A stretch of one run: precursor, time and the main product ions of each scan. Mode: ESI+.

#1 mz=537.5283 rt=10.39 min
{(87.0452 5) | (190.8750 6) | (212.2417 7) | (224.0642 4) | (239.0715 7) | (254.2495 5) | (255.2307 5) | (265.1121 6) | (270.2346 5) | (273.7770 5) | (281.2939 15) | (282.2358 6) | (282.2791 100) | (283.2803 17) | (284.2861 6) | (299.3213 8) | (301.2654 6) | (309.3235 7) | (311.1313 6) | (370.9924 6) | (371.2052 6) | (381.7991 5) | (435.3354 6) | (436.2031 7) | (469.9880 5) | (475.2424 5) | (481.3293 6) | (487.8171 4)}

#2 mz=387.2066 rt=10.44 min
{(216.9216 21) | (239.1517 20) | (318.2035 19) | (321.1551 25) | (341.1782 40) | (341.2000 43) | (382.4285 18) | (383.7373 27) | (385.2625 100) | (385.4758 21)}

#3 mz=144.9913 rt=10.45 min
{(85.9390 3) | (103.9566 4) | (121.9658 100) | (123.9642 3) | (131.9634 44)}

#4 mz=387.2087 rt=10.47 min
{(177.1117 16) | (341.1926 49) | (344.9852 25) | (369.1436 17) | (385.2507 90) | (385.2983 100)}

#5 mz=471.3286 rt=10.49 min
{(83.0866 12) | (119.0769 5) | (140.1499 12) | (149.1305 10) | (275.1036 6) | (353.1549 5) | (424.3276 5) | (427.2716 13) | (427.9799 7) | (467.5473 8) | (468.2338 10) | (468.4299 8) | (468.5388 8) | (469.3155 6) | (469.3456 12) | (469.4276 12) | (471.3286 100)}

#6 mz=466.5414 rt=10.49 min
{(118.0753 72) | (129.1489 63) | (188.9880 91) | (207.2018 63) | (239.1478 59) | (242.2965 72) | (270.3132 56) | (298.0751 78) | (399.2913 100) | (407.2317 66) | (425.2587 66) | (464.3004 78) | (464.7809 72)}

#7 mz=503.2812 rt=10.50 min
{(124.0788 3) | (219.0668 4) | (244.9363 3) | (272.1520 5) | (341.1921 4) | (357.1822 3) | (367.4179 5) | (381.7263 6) | (399.2511 3) | (401.2379 3) | (409.1704 4) | (437.2878 3) | (449.1508 3) | (457.1640 5) | (457.2778 8) | (463.2533 3) | (487.2628 3) | (500.2589 4) | (500.3865 6) | (501.2947 3) | (501.3499 8) | (501.4825 3) | (503.2813 100)}

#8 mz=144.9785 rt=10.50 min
{(117.9035 7) | (121.9660 100) | (123.9667 3) | (131.9613 14) | (144.9805 34)}

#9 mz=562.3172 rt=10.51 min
{(310.3091 1) | (515.3212 1) | (559.3845 12) | (559.4415 3) | (559.5173 100) | (560.3127 1) | (560.3838 6) | (560.5236 46)}

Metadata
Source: Homo sapiens
MS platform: maXis impact HD
Material: stool (fecal swab)
Extract: 90% ethanol-water
Method: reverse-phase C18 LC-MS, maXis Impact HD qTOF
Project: American Gut Phase 1 - Metabolomics
